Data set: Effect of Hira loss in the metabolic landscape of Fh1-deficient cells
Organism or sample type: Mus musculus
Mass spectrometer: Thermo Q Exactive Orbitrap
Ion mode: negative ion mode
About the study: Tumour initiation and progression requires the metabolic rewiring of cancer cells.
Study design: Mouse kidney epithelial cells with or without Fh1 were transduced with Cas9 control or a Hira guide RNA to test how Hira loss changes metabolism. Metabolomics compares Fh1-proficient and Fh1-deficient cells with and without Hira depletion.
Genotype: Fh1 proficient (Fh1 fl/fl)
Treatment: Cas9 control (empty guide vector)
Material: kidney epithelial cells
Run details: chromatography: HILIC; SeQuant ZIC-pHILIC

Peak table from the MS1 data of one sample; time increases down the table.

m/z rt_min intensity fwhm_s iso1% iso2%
106.041 0.15 1.1e5 6 - -
138.020 0.19 7.9e5 6 - -
219.165 0.21 8.5e4 9 - -
219.186 0.27 9.9e4 50 - -
138.020 0.29 8.1e5 34 - -
103.999 0.33 6.6e5 18 - -
80.965 0.35 2.9e5 39 - -
139.007 0.41 7.5e5 13 - -
103.999 0.45 6.4e5 11 - -
85.029 0.53 3.3e5 39 - -
87.045 0.63 9.2e5 26 - -
93.035 0.72 1.1e6 14 - -
125.900 0.74 9.4e4 12 - -
103.999 0.76 6.8e5 14 - -
138.020 0.86 8.2e5 16 - -
85.029 0.86 3.5e5 52 - -
169.850 0.86 1.3e5 53 - -
146.046 0.86 9.4e4 68 - -
93.035 0.88 1.1e6 8 - -
106.041 0.88 9.0e4 7 - -
167.054 0.88 8.4e4 13 - -
219.187 0.90 8.4e4 34 - -
232.925 0.94 1.9e5 57 - -
125.900 0.94 9.3e4 14 - -
118.051 1.00 2.8e5 62 - -
173.958 1.00 1.6e5 58 - -
103.999 1.02 7.1e5 27 - -
409.109 1.02 3.4e5 12 27 -
167.852 1.02 9.3e4 60 - -
472.105 1.04 1.8e5 12 27 -
289.088 1.06 2.4e5 11 24 -
317.083 1.06 9.1e4 12 - -
254.883 1.08 1.2e5 52 - -
125.900 1.08 8.3e4 9 - -
333.078 1.12 4.0e5 8 23 -
154.948 1.12 2.7e5 58 - -
174.955 1.14 1.3e5 54 - -
107.934 1.14 1.0e5 45 - -
343.064 1.16 3.1e5 58 - -
167.054 1.16 9.5e4 18 - -
125.900 1.16 9.1e4 5 - -
252.885 1.18 1.3e5 59 - -
219.165 1.19 1.1e5 73 - -
771.520 1.23 1.1e6 9 - -
797.535 1.23 8.3e5 8 55 -
795.520 1.23 8.0e5 8 44 -
821.534 1.23 6.9e5 8 50 -
793.504 1.23 5.5e5 8 50 -
769.504 1.23 5.1e5 8 56 -
799.551 1.23 5.0e5 8 46 27
817.504 1.23 3.6e5 8 48 -
843.518 1.23 3.0e5 8 54 -
845.534 1.23 2.9e5 8 45 -
865.505 1.23 2.8e5 7 52 -
841.503 1.23 2.3e5 8 44 -
867.517 1.23 2.1e5 8 51 -
847.548 1.23 1.6e5 7 - -
825.566 1.23 9.6e4 6 - -
125.900 1.23 9.6e4 8 - -
465.306 1.25 1.1e6 7 29 9
883.536 1.25 7.9e5 8 62 -
788.548 1.25 6.6e5 7 37 -
760.516 1.25 6.5e5 10 46 40
861.552 1.25 6.1e5 8 45 28
833.520 1.25 3.8e5 8 - -
857.520 1.25 3.7e5 8 54 -
791.489 1.25 3.6e5 8 49 -
743.489 1.25 3.5e5 9 55 -
834.527 1.25 3.5e5 8 - -
835.535 1.25 3.3e5 8 75 -
719.488 1.25 3.0e5 8 - -
810.531 1.25 2.8e5 8 - -
758.499 1.25 2.4e5 8 - -
732.484 1.25 2.4e5 8 - -
767.489 1.25 2.2e5 7 43 -
812.547 1.25 1.9e5 12 - -
717.474 1.25 1.7e5 9 - -
784.517 1.25 1.5e5 6 - -
808.512 1.25 1.5e5 9 - -
806.499 1.25 1.2e5 7 - -
759.522 1.25 1.1e5 7 - -
272.120 1.25 1.1e5 7 - -
786.531 1.27 5.6e5 9 43 -
535.285 1.27 5.3e5 8 35 -
859.536 1.27 3.3e5 10 59 -
421.228 1.27 1.7e5 12 - -
489.279 1.27 1.7e5 7 - -
881.520 1.27 1.4e5 6 - -
718.480 1.27 1.4e5 7 - -
807.504 1.27 1.2e5 10 - -
479.285 1.27 1.2e5 7 - -
259.112 1.27 1.1e5 5 - -
339.201 1.29 7.6e5 9 16 -
772.528 1.29 7.5e5 13 - -
433.142 1.29 6.0e5 9 27 -
720.498 1.29 3.8e5 13 37 -
766.539 1.29 3.5e5 6 53 -
465.290 1.29 2.9e5 9 36 -
714.510 1.29 2.6e5 16 62 -
365.343 1.29 2.0e5 9 - -
409.312 1.29 1.4e5 12 - -
736.493 1.29 1.4e5 10 - -
800.991 1.29 1.2e5 6 - -
777.557 1.29 1.1e5 5 - -
353.201 1.29 1.0e5 9 - -
417.147 1.29 9.9e4 8 - -
688.493 1.29 9.9e4 9 - -
79.956 1.29 9.2e4 10 - -
599.360 1.31 3.2e5 9 40 -
329.250 1.31 2.4e5 10 - -
738.508 1.31 2.3e5 13 51 -
309.281 1.31 1.9e5 9 - -
313.080 1.31 1.8e5 13 - -
534.490 1.31 1.8e5 10 - -
892.573 1.31 1.8e5 14 62 -
355.286 1.31 1.6e5 10 - -
824.550 1.31 1.4e5 15 - -
740.526 1.31 1.3e5 13 - -
327.234 1.33 5.5e5 9 18 -
435.959 1.33 4.2e5 7 - -
305.249 1.33 2.4e5 12 - -
326.234 1.33 2.4e5 9 - -
307.159 1.33 1.9e5 7 - -
275.170 1.33 1.4e5 7 - -
536.507 1.33 1.3e5 14 - -
342.230 1.33 1.3e5 7 - -
722.515 1.35 9.3e5 17 50 -
750.546 1.35 6.4e5 19 36 23
749.533 1.35 6.3e5 16 - -
297.154 1.35 6.0e5 8 - -
509.290 1.35 5.1e5 9 27 -
866.557 1.35 4.8e5 16 47 -
854.593 1.35 4.4e5 17 62 -
213.056 1.35 3.9e5 7 - -
724.530 1.35 3.7e5 19 38 28
840.541 1.35 3.1e5 13 50 -
279.234 1.35 3.0e5 9 - -
894.588 1.35 3.0e5 16 - -
299.260 1.35 2.6e5 10 - -
303.234 1.35 2.1e5 10 - -
74.737 1.35 1.6e5 6 - -
698.559 1.35 1.6e5 13 - -
878.593 1.35 1.5e5 15 - -
814.526 1.35 1.3e5 12 - -
555.274 1.35 1.2e5 8 - -
307.265 1.35 1.1e5 6 - -
294.136 1.35 1.0e5 6 - -
700.531 1.35 8.6e4 15 - -
764.512 1.37 9.7e5 14 47 -
844.573 1.37 9.4e5 17 51 -
277.145 1.37 8.6e5 8 18 -
253.218 1.37 8.3e5 12 21 -
868.573 1.37 8.0e5 16 63 -
816.542 1.37 7.0e5 14 43 -
227.202 1.37 6.9e5 9 13 -
870.588 1.37 5.5e5 19 49 -
776.547 1.37 4.5e5 15 36 -
766.526 1.37 4.4e5 14 43 -
269.132 1.37 4.1e5 7 25 -
271.229 1.37 3.4e5 8 - -
832.572 1.37 3.2e5 17 57 -
804.541 1.37 3.0e5 13 42 -
742.542 1.37 3.0e5 20 47 -
280.953 1.37 3.0e5 8 - -
415.344 1.37 2.9e5 12 - -
802.561 1.37 2.6e5 19 56 -
297.244 1.37 2.6e5 9 - -
778.525 1.37 2.5e5 15 43 -
379.156 1.37 2.4e5 8 - -
238.073 1.37 2.1e5 9 - -
209.086 1.37 1.8e5 6 - -
241.218 1.37 1.8e5 12 - -
269.213 1.37 1.8e5 8 - -
279.161 1.37 1.7e5 8 - -
88.063 1.37 1.7e5 15 - -
279.128 1.37 1.6e5 5 - -
363.161 1.37 1.6e5 6 - -
449.137 1.37 1.6e5 12 - -
896.603 1.37 1.5e5 14 - -
125.900 1.37 1.4e5 14 - -
379.217 1.37 1.4e5 6 - -
269.249 1.37 1.4e5 9 - -
552.275 1.37 1.3e5 9 - -
91.178 1.37 1.1e5 17 - -
97.041 1.37 1.1e5 7 - -
312.077 1.37 1.1e5 5 - -
529.131 1.37 1.0e5 9 - -
699.498 1.37 8.7e4 15 - -
763.563 1.39 9.4e5 15 46 -
842.557 1.39 7.3e5 15 51 -
404.151 1.39 6.1e5 13 25 -
804.578 1.39 5.2e5 17 - -
199.171 1.39 4.6e5 10 - -
806.556 1.39 4.3e5 16 49 -
349.145 1.39 3.9e5 9 - -
828.576 1.39 3.4e5 19 54 -
852.577 1.39 3.2e5 17 47 -
761.548 1.39 3.1e5 14 53 -
830.593 1.39 3.0e5 17 - -
239.130 1.39 2.6e5 9 - -
